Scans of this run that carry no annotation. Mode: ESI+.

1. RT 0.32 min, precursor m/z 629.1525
# m/z|相対強度 (%)
315.0809|14.1
337.0614|100.0
338.0647|11.5
629.1555|5.1

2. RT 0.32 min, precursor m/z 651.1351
# m/z|相対強度 (%)
269.0473|3.4
315.0794|100.0
316.0816|9.1
359.0431|61.1
360.0451|5.3
651.1340|23.4

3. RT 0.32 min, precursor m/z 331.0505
# m/z|相対強度 (%)
116.0664|3.2
126.0203|3.1
137.0639|3.6
142.0147|5.3
154.0116|3.2
170.9422|3.1
182.0084|3.5
183.0420|9.0
199.0752|8.4
203.0498|5.3
207.0491|4.8
211.9573|3.4
225.0563|12.5
243.0684|18.7
251.0357|6.7
287.0544|23.0
305.0639|15.9
331.0521|100.0

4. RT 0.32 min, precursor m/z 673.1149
# m/z|相対強度 (%)
199.9914|4.7
203.0706|3.8
302.1336|3.5
315.0780|59.3
316.0821|6.5
323.0164|3.8
332.0428|3.7
337.0622|80.0
338.0625|12.2
359.0529|4.4
379.0022|2.5
379.0242|2.5
381.0275|36.4
418.9760|3.4
485.0494|2.6
496.9362|3.2
671.1007|2.9
673.1174|100.0

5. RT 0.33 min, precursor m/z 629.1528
# m/z|相対強度 (%)
315.0789|12.7
337.0612|100.0
338.0650|12.7
629.1525|10.2

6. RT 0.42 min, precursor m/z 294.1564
# m/z|相対強度 (%)
114.0534|4.4
132.0650|41.8
160.0597|100.0
161.0636|8.0
230.1382|6.8
247.0923|6.3
258.1320|3.1
276.1426|11.0

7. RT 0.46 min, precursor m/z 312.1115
# m/z|相対強度 (%)
85.0244|34.7
102.0579|30.5
102.9680|27.4
121.0361|58.9
132.0995|30.5
138.0346|26.3
150.0549|79.0
166.9619|37.9
182.0390|100.0
182.0816|28.4
183.9398|36.8
198.9771|26.3
226.0082|35.8
270.0124|57.9
276.0830|29.5
295.1065|32.6
297.0564|28.4
312.1114|27.4

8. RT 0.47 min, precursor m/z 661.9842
# m/z|相対強度 (%)
86.0988|15.9
171.0640|11.4
203.0525|10.4
223.2099|22.8
255.0340|11.8
257.0758|14.9
315.0760|16.3
316.1289|12.8
382.8648|10.0
392.0302|12.5
402.0683|9.3
450.9601|9.0
502.0396|9.0
578.8619|9.0
603.0581|11.4
622.0312|29.4
659.9812|100.0
661.9786|13.8

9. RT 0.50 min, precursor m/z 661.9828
# m/z|相対強度 (%)
276.1425|6.7
315.0789|14.9
316.0710|7.0
324.9989|10.6
359.0383|7.3
368.9937|10.9
375.0015|10.3
382.7352|11.5
446.8396|6.7
464.2303|10.6
478.9244|8.2
552.9600|9.1
573.0668|7.3
622.0279|19.8
642.9722|10.0
659.8763|7.3
659.9761|100.0
661.9836|22.8

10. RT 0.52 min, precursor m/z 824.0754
# m/z|相対強度 (%)
176.9995|9.9
192.0708|9.0
203.0472|36.1
273.9641|7.9
315.0734|22.3
350.9070|7.6
353.0259|10.7
427.1088|10.1
497.8904|9.3
554.8850|8.2
574.3997|9.9
603.9756|8.5
644.0139|100.0
645.9980|7.0
646.9976|7.6
647.0846|8.5
723.0195|10.1
782.1104|7.9

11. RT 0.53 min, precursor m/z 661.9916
# m/z|相対強度 (%)
203.0506|12.2
255.9098|6.8
327.9707|6.5
368.9994|8.7
375.0070|17.3
376.9070|6.8
444.7403|6.8
478.9828|15.2
495.0324|15.7
496.9854|6.5
498.9127|8.7
535.0099|6.8
542.3749|11.1
592.9805|9.2
622.0195|18.4
653.1456|10.6
659.9863|100.0
661.9937|7.3

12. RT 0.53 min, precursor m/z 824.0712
# m/z|相対強度 (%)
191.0390|8.0
203.0177|13.8
203.0538|50.3
203.1426|8.9
204.0661|16.3
477.6615|8.6
583.8848|8.9
642.9324|12.3
644.0085|100.0
645.0486|8.6
646.1387|8.0
648.8111|5.8
700.8354|8.0
702.9370|7.4
732.4749|12.0
747.0114|6.1
763.9800|9.5
768.0233|7.4

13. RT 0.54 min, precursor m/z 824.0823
# m/z|相対強度 (%)
161.1250|12.8
203.0535|38.0
205.0680|9.0
277.9429|13.0
315.0833|20.0
353.0334|7.0
354.0363|8.1
372.9690|9.6
524.9417|7.0
617.0303|10.1
624.8738|8.4
629.9872|13.9
644.0101|100.0
645.0131|12.5
646.0140|13.0
717.0858|8.1
727.0286|12.2
752.8295|9.3

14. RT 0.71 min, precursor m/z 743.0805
# m/z|相対強度 (%)
210.0503|19.3
252.0882|6.5
390.0299|8.6
396.9933|8.6
517.9081|6.5
544.1020|7.1
556.1054|7.1
578.0412|6.2
581.5345|9.2
583.9133|6.8
590.8757|8.0
599.8094|7.4
605.4373|8.0
635.6100|5.7
643.8409|5.7
644.0098|100.0
645.0220|19.0
695.0464|7.1

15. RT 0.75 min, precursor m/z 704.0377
# m/z|相対強度 (%)
498.1383|4.0
519.9824|4.1
602.0216|5.7
644.0109|100.0
645.0079|17.1
646.0159|4.7
647.1545|4.7
662.0305|6.4
702.0604|4.7

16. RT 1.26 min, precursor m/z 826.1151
# m/z|相対強度 (%)
149.0220|10.5
176.0411|9.4
188.0758|6.3
203.0552|8.5
205.1005|18.5
449.9581|7.2
622.0297|100.0
624.0302|14.9
631.0222|6.3
633.7562|9.6
644.0100|21.8
645.0167|12.4
669.9048|6.6
680.7819|7.7
697.0430|9.9
706.0135|6.6
715.9678|8.3
812.8087|7.7

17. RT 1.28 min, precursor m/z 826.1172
# m/z|相対強度 (%)
146.0615|4.5
175.0347|5.5
188.0377|5.5
188.0668|19.7
205.0989|26.4
323.1442|5.5
363.1815|4.0
393.9702|5.2
395.0540|4.5
622.0285|100.0
623.0363|17.0
643.9638|4.5
644.0139|12.1
645.9648|4.9
720.9087|4.9
733.0657|4.2
769.0533|4.9
771.9370|3.9

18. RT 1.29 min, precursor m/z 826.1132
# m/z|相対強度 (%)
159.0503|4.0
175.0315|4.0
188.0748|8.0
203.0501|8.6
205.0984|36.2
206.0976|13.0
373.7839|4.6
413.9831|6.6
458.0900|4.3
592.9684|4.2
621.8962|4.9
622.0264|100.0
623.0246|13.3
624.0369|13.5
643.9978|13.7
676.9388|5.3
678.0080|4.3
752.6758|4.3

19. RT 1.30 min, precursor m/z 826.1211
# m/z|相対強度 (%)
118.0641|5.6
142.0606|3.9
160.0972|3.4
188.0705|16.9
203.0558|8.8
205.0973|29.2
249.0564|3.2
289.9385|3.3
601.9495|3.6
621.9548|8.1
622.0292|100.0
623.0273|11.7
644.0145|5.3
663.9788|4.6
702.8830|4.0
728.9561|3.3
776.8892|4.2
807.9588|4.2

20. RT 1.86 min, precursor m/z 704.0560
# m/z|相対強度 (%)
84.0805|4.6
175.0356|11.0
405.0234|3.1
536.0413|4.3
539.1833|4.7
585.7587|5.0
643.8764|4.6
643.9411|11.2
644.0085|100.0
644.0712|6.1
645.0143|21.5
645.1379|3.4
646.0162|3.1
668.8502|3.5
683.9698|3.8

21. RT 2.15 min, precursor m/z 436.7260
# m/z|相対強度 (%)
110.0725|4.9
158.0667|5.0
199.1133|9.0
201.1268|4.5
202.1353|4.2
218.9742|4.6
225.9721|5.5
258.1849|49.1
259.1886|3.8
265.0967|5.8
270.8920|4.0
376.7018|15.1
377.2089|4.6
418.7175|17.4
419.2034|6.1
427.7250|4.2
434.2179|100.0
435.2254|25.4

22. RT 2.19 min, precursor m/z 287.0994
# m/z|相対強度 (%)
123.0570|3.1
151.0061|3.3
151.0472|3.1
152.0298|9.9
159.0424|2.1
167.0345|3.2
169.0611|10.8
231.1840|3.2
252.9428|3.1
254.0496|2.9
261.0558|2.9
270.0750|11.5
287.0978|100.0

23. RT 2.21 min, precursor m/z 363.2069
# m/z|相対強度 (%)
135.0560|100.0
165.0099|4.4
175.0337|4.2
177.9950|9.5
197.1287|6.8
210.0205|7.1
211.0316|9.0
221.1102|5.9
228.0324|61.4
228.7750|5.6
229.0335|4.6
250.9877|12.2
258.0002|8.1
325.0436|4.6
337.1963|6.8
339.0928|5.6
361.2356|7.6
363.2089|3.9

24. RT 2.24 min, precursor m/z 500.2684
# m/z|相対強度 (%)
86.0949|17.2
112.0866|9.1
176.1180|16.5
287.1008|11.4
292.1573|9.9
327.6552|11.9
334.1698|9.6
336.1634|9.9
351.1558|9.9
366.9415|10.6
372.6722|11.4
428.2256|14.4
462.9187|14.9
483.2731|10.1
488.9186|10.4
489.5992|11.4
494.6001|11.9
500.2641|100.0

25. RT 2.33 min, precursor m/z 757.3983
# m/z|相対強度 (%)
135.0012|9.2
140.0271|8.9
232.9849|8.7
237.1346|7.6
404.8128|6.3
408.0984|9.4
575.5552|6.6
619.2653|8.4
642.0635|8.4
647.3137|7.9
660.7811|6.8
663.7083|8.1
688.0001|7.3
694.8946|7.3
717.9153|8.1
727.3880|9.4
740.3624|7.3
757.4006|100.0

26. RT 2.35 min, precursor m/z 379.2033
# m/z|相対強度 (%)
116.0698|100.0
117.0726|8.6
120.0784|11.5
162.1131|11.1
166.0686|7.7
169.1353|8.1
175.1200|8.1
189.0376|7.7
203.1067|27.1
209.1427|10.0
252.1248|9.1
309.8689|8.8
315.1620|9.7
319.1415|21.0
321.6719|10.4
356.4171|8.8
370.2055|12.4
377.1413|53.9

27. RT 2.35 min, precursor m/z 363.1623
# m/z|相対強度 (%)
113.1121|13.1
132.9848|8.1
158.9612|7.6
198.0720|6.5
214.0879|5.8
281.1759|5.0
299.9776|7.3
300.0652|10.8
300.2180|5.0
305.1574|20.9
320.9771|8.6
361.2091|4.8
361.3077|4.0
363.1628|100.0

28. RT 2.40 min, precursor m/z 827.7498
# m/z|相対強度 (%)
322.1771|40.5
410.7412|41.7
622.0558|42.9
639.3629|45.2
654.0164|42.9
661.0425|51.2
687.8371|40.5
701.3193|58.3
756.4937|47.6
778.0245|58.3
786.9988|50.0
787.3529|46.4
791.0140|41.7
808.7413|69.0
810.2383|58.3
810.7432|41.7
820.6940|100.0
827.7544|95.2

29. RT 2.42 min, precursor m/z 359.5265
# m/z|相対強度 (%)
86.0608|11.2
120.0792|100.0
134.0996|9.5
157.0950|11.7
170.1066|9.4
171.0774|9.7
172.0726|10.6
175.1154|27.9
184.0353|14.1
184.1075|9.0
195.1088|14.3
210.1230|29.2
305.1549|9.4
307.1560|9.9
314.9977|9.2
322.1850|42.9
329.6643|15.6
332.1668|9.5

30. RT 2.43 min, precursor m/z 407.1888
# m/z|相対強度 (%)
157.0460|4.3
175.1149|8.2
186.0906|3.2
201.0503|3.4
216.0340|3.2
216.1203|3.1
232.9830|4.0
271.1743|3.1
278.9647|3.3
289.2071|4.6
308.9388|3.2
349.1862|10.8
366.8703|3.9
367.1895|4.4
372.2069|3.6
377.0125|5.5
405.1101|3.7
407.1873|100.0

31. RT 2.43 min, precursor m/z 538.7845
# m/z|相対強度 (%)
112.0833|10.8
136.0771|17.0
157.1067|13.2
165.0621|10.4
166.0922|16.7
175.1146|9.4
217.0332|10.1
225.1724|14.6
228.0625|10.4
236.1059|13.9
280.0107|11.5
314.8930|14.9
315.0652|13.5
377.2330|11.5
402.2219|12.2
433.2155|10.8
507.4740|13.2
538.7868|100.0

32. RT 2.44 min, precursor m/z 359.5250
# m/z|相対強度 (%)
112.0860|10.1
120.0795|100.0
121.0822|14.5
157.1088|16.1
176.1221|10.6
189.1037|15.2
207.1116|15.6
210.1175|15.2
211.1062|10.1
217.1406|8.7
235.1319|10.8
254.1641|13.3
280.1674|16.8
301.1765|10.6
305.1604|14.3
306.6705|16.6
322.1923|22.3
329.6689|14.0

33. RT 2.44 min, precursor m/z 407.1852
# m/z|相対強度 (%)
102.0514|33.6
152.0974|33.6
164.9274|34.5
172.8979|29.2
175.1193|29.2
176.1185|38.1
195.0797|29.2
204.9433|26.6
258.9537|27.4
289.2110|25.7
293.1091|22.1
300.6695|33.6
337.6910|31.0
345.2024|21.2
349.1520|31.0
349.1814|100.0

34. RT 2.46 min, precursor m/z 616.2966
# m/z|相対強度 (%)
120.0775|36.6
159.0779|75.0
187.0675|100.0
245.9440|37.5
269.0973|40.2
274.9258|42.0
331.9542|42.8
332.1990|47.3
351.9615|49.1
393.9633|59.8
441.2576|37.5
475.9932|42.0
478.2529|51.8
497.2778|38.4
540.9922|45.5
548.9441|37.5
609.8378|44.7
610.9785|37.5

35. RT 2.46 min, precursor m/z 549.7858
# m/z|相対強度 (%)
86.0969|11.3
158.0831|5.0
170.0625|5.6
175.1215|5.1
197.0946|6.3
236.0993|5.9
269.0403|5.9
280.1246|6.2
280.1888|5.6
296.1474|10.2
324.1407|5.0
340.1388|5.8
372.1590|5.4
375.1529|6.7
442.9052|5.0
541.2802|5.8
548.2824|5.4
549.7883|100.0

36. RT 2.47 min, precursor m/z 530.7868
# m/z|相対強度 (%)
99.9863|3.4
112.0849|4.5
157.1080|8.8
158.1122|2.9
167.1168|5.7
175.1147|3.6
237.1312|3.2
272.1826|2.9
289.1421|2.9
363.2044|3.7
404.2226|5.9
412.9411|2.9
452.7369|3.7
453.2387|3.4
501.2655|4.1
515.7832|3.2
522.7700|5.8
530.7879|100.0

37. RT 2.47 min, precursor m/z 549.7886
# m/z|相対強度 (%)
110.0709|35.2
111.0600|7.6
132.0855|10.4
217.0744|7.8
248.9346|7.4
271.0324|9.1
282.1462|8.1
296.1528|17.8
296.9898|7.2
324.1466|13.1
367.2057|9.7
379.8449|11.9
447.4923|7.8
450.2133|7.2
529.2630|9.1
536.2328|7.4
537.7925|10.0
549.7882|100.0

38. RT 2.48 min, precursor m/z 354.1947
# m/z|相対強度 (%)
120.0797|100.0
157.1039|8.3
158.0983|7.8
175.1214|18.5
194.1278|7.3
195.1153|9.8
209.1366|8.4
210.1236|49.4
217.1351|8.6
237.1348|11.2
254.1612|23.8
264.1579|10.2
293.0114|10.9
305.1570|14.6
322.1839|24.5
348.1920|19.7
349.1906|9.9
351.2103|9.4

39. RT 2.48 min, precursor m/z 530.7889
# m/z|相対強度 (%)
104.0525|4.4
157.1065|4.8
209.1377|3.7
237.1360|3.7
352.9987|3.2
389.6984|4.1
396.1586|3.9
414.9373|3.9
419.2418|4.3
453.4724|3.3
492.0922|3.4
510.2785|7.7
521.7832|3.3
522.2731|9.4
522.7436|5.1
527.2003|3.2
529.2461|4.5
530.7894|100.0

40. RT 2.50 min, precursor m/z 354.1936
# m/z|相対強度 (%)
120.0797|100.0
121.0844|19.0
126.0543|9.3
158.0911|13.4
175.1176|26.7
176.1129|12.6
195.1121|25.0
210.1253|38.2
217.1329|11.2
235.1065|9.4
254.1573|18.5
255.1635|10.6
264.1516|10.0
299.1633|20.5
305.1562|21.5
322.1823|19.1
322.2069|9.9
348.1888|12.6

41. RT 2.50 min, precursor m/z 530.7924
# m/z|相対強度 (%)
141.0824|12.7
254.1465|10.4
287.0215|11.4
293.1545|11.4
297.8978|12.7
358.8891|10.4
404.7205|11.1
408.1927|11.1
435.4026|11.4
452.7360|13.0
470.7744|13.7
486.2270|13.0
500.2843|13.7
501.2469|12.4
503.2889|11.1
525.4458|15.0
528.1737|16.3
530.7904|100.0

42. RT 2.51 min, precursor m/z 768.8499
# m/z|相対強度 (%)
159.0791|5.4
187.0686|9.7
274.1018|9.3
331.1220|8.1
445.2507|11.8
460.1660|6.0
574.2919|8.6
632.2089|7.1
645.3357|22.3
646.3160|5.9
646.3535|8.5
667.3160|5.5
675.8118|5.9
676.3183|7.2
758.4084|9.2
759.8372|5.6
760.3557|7.2
768.8511|100.0

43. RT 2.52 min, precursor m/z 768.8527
# m/z|相対強度 (%)
187.0726|5.9
239.1096|4.7
240.1370|4.6
419.9542|5.7
460.1591|4.5
574.2985|8.5
630.3645|4.7
645.3297|12.2
646.3292|4.7
675.8089|5.4
676.3151|5.3
714.8627|4.2
741.8007|4.1
758.4172|9.6
759.8466|10.8
762.0582|4.6
765.4127|4.0
768.8517|100.0

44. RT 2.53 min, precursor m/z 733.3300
# m/z|相対強度 (%)
136.0741|40.0
165.0531|29.9
182.0802|82.3
183.0846|12.5
185.0534|21.0
193.0934|12.1
203.0710|12.1
239.1015|44.6
240.1385|14.9
337.1601|12.8
353.1412|24.0
354.1729|13.2
440.1683|12.8
441.1844|15.6
561.1782|19.0
645.3368|41.3
685.0152|14.3
733.3317|100.0

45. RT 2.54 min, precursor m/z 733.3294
# m/z|相対強度 (%)
130.0508|15.6
136.0756|19.9
182.0809|100.0
185.0545|23.6
239.1002|17.2
268.1223|18.7
274.1253|17.2
275.1181|16.6
337.1419|20.3
361.1318|19.0
382.1748|15.6
389.1323|20.3
440.1830|46.3
445.2421|22.1
639.3313|17.5
662.5259|15.6
702.6334|17.8
733.3282|48.2

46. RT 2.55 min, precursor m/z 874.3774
# m/z|相対強度 (%)
115.0856|9.1
144.0698|8.3
254.1094|6.8
273.1616|8.5
298.1342|15.2
317.1142|8.7
382.1707|13.5
485.1449|9.4
497.1885|10.0
527.2582|8.9
672.7789|7.0
674.3494|12.4
678.2330|7.0
716.7308|8.0
741.2963|8.7
865.8488|7.4
872.4329|7.8
874.3769|100.0

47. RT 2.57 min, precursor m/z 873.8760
# m/z|相対強度 (%)
169.9370|3.0
183.1106|2.9
186.0728|3.1
213.1077|2.8
240.1369|3.9
255.1223|3.0
314.9994|3.0
509.2696|3.2
527.2723|6.3
566.2156|3.3
612.2336|3.0
674.3419|3.2
676.3325|2.8
742.2980|3.4
832.4075|3.4
839.8475|3.2
865.3716|4.4
873.8725|100.0

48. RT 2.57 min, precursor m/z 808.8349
# m/z|相対強度 (%)
159.0628|18.9
313.1278|17.7
338.1522|18.9
427.2858|32.6
543.1414|20.0
574.3005|25.1
575.2956|22.8
615.1071|22.8
644.0313|26.9
645.3230|45.7
646.2291|18.9
651.9119|24.0
685.8394|18.9
730.3931|20.0
750.9007|30.3
793.4370|22.8
806.8835|22.8
808.8277|100.0

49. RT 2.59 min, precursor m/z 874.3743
# m/z|相対強度 (%)
156.0781|9.7
211.1243|16.1
248.8853|10.6
335.1380|9.4
384.1031|11.9
399.1640|13.7
481.2856|17.6
492.0028|10.6
494.8986|9.4
498.1738|9.7
564.7542|10.3
574.0655|9.4
582.8591|14.3
626.7805|9.7
657.3806|15.5
723.2537|17.6
845.6514|10.6
874.3710|100.0

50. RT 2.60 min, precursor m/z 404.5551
# m/z|相対強度 (%)
86.0955|59.9
165.0810|31.2
170.0607|32.7
173.1277|56.4
195.0879|34.2
201.1211|34.6
223.1525|30.2
234.1256|52.5
243.1091|38.1
251.1529|60.4
271.1001|30.2
271.1739|47.0
288.2001|100.0
289.2028|62.9
304.1534|32.2
316.1289|32.7
399.2216|33.7
401.2926|72.8

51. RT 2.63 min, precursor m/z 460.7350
# m/z|相対強度 (%)
120.0799|7.0
157.1069|4.4
192.1145|3.2
254.1624|5.5
263.1387|100.0
264.1425|16.5
320.6691|9.4
330.1714|5.5
350.1705|12.7
351.1714|5.3
355.6918|5.7
364.7103|3.2
369.1947|7.6
378.1968|5.9
424.2344|6.7
451.7287|4.8
460.7366|18.2

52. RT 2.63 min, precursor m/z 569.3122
# m/z|相対強度 (%)
141.1022|5.2
251.0490|3.8
271.1414|3.8
324.1546|3.9
325.1995|7.0
390.1567|3.4
402.9307|3.8
424.0190|3.8
434.4823|4.1
478.9440|4.9
492.2361|4.1
501.1613|3.9
526.4898|5.3
526.9607|3.4
550.2393|3.5
551.3498|3.5
566.0035|4.1
569.3120|100.0

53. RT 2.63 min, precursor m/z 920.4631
# m/z|相対強度 (%)
160.0156|9.5
235.1248|12.3
271.9925|12.0
394.1649|8.6
494.0099|11.4
538.0687|9.5
622.0272|16.6
670.2786|10.1
678.9132|9.2
701.9674|9.2
752.7814|9.5
766.9482|8.9
817.9312|9.8
849.7491|9.8
896.6431|11.7
916.4597|13.2
917.6030|15.3
920.4636|100.0

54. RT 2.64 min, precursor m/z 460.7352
# m/z|相対強度 (%)
140.0671|3.5
185.0946|3.8
217.0996|4.0
254.1628|3.9
263.1378|100.0
264.1420|12.9
265.0445|4.6
288.1214|4.4
320.6647|9.3
350.1708|13.6
363.6903|4.8
369.1964|7.5
408.0412|3.7
424.2239|10.0
451.7193|5.8
456.2305|4.0
457.8086|4.3
460.7332|25.7

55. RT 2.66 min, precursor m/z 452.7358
# m/z|相対強度 (%)
120.0818|9.1
157.1056|8.2
185.0908|18.2
195.1179|5.7
209.1408|5.8
254.1638|6.1
263.1395|100.0
264.1413|36.1
292.0155|7.5
312.6695|7.8
321.6700|8.7
347.1955|6.6
361.1917|16.1
370.2058|11.4
408.2423|12.3
434.7520|6.1
443.7346|9.0
452.7344|12.3

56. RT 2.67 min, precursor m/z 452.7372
# m/z|相対強度 (%)
120.0810|5.4
209.1416|4.9
263.1390|100.0
264.1443|23.0
312.6647|5.1
321.6708|6.7
347.1934|3.7
350.1726|9.7
361.1917|11.2
370.1994|16.0
370.6960|6.0
408.2358|3.4
443.7290|5.2
452.7355|19.6

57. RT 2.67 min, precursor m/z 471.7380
# m/z|相対強度 (%)
86.0951|100.0
120.0789|11.4
132.0995|47.2
133.1062|17.3
159.0926|12.7
227.0467|11.4
245.1842|15.4
296.1547|20.4
316.1239|25.6
324.1419|38.3
325.1535|15.7
350.1571|15.1
372.1376|20.7
437.6714|16.7
453.1810|14.2
455.7220|11.7
456.6946|19.4
457.2010|19.4

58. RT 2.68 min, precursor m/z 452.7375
# m/z|相対強度 (%)
120.0794|8.1
185.0943|4.6
237.1330|4.8
263.1388|100.0
264.1447|15.0
312.6827|3.4
321.6717|7.7
322.1747|6.5
350.1676|10.6
351.1754|3.7
361.1905|7.6
361.7008|4.3
370.1980|15.0
370.6961|8.2
408.2372|5.0
443.7325|7.8
444.2354|4.0
452.7376|19.9

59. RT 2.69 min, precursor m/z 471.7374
# m/z|相対強度 (%)
86.0962|100.0
132.0071|18.5
132.1008|82.8
171.9178|21.7
245.1835|38.2
341.1412|26.8
344.1283|22.3
362.9410|19.8
375.9621|28.0
397.1873|26.1
427.1826|22.9
430.1941|24.8
450.7109|21.7
453.1863|36.9
453.3634|21.7
456.6868|21.0
456.7175|27.4
457.2024|28.7

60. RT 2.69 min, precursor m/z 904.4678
# m/z|相対強度 (%)
120.9821|5.5
123.0884|8.9
169.1272|5.7
335.1353|7.5
350.1688|5.5
375.1809|11.9
381.0255|6.8
454.8853|5.7
606.7687|6.2
754.4396|8.2
779.3867|6.0
857.2181|6.8
862.0071|6.9
863.3474|7.8
878.0120|6.9
886.4763|6.8
887.4493|11.9
904.4628|100.0

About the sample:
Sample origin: Homo sapiens
Instrument: maXis
Preparation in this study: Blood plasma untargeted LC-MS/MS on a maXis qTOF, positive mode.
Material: blood plasma
Clinical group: before antibiotics
Treatment: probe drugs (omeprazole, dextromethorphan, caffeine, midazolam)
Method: LC-MS/MS positive mode maXis
Time: 120 min after dosing
Data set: INN - Drug Metabolism Blood
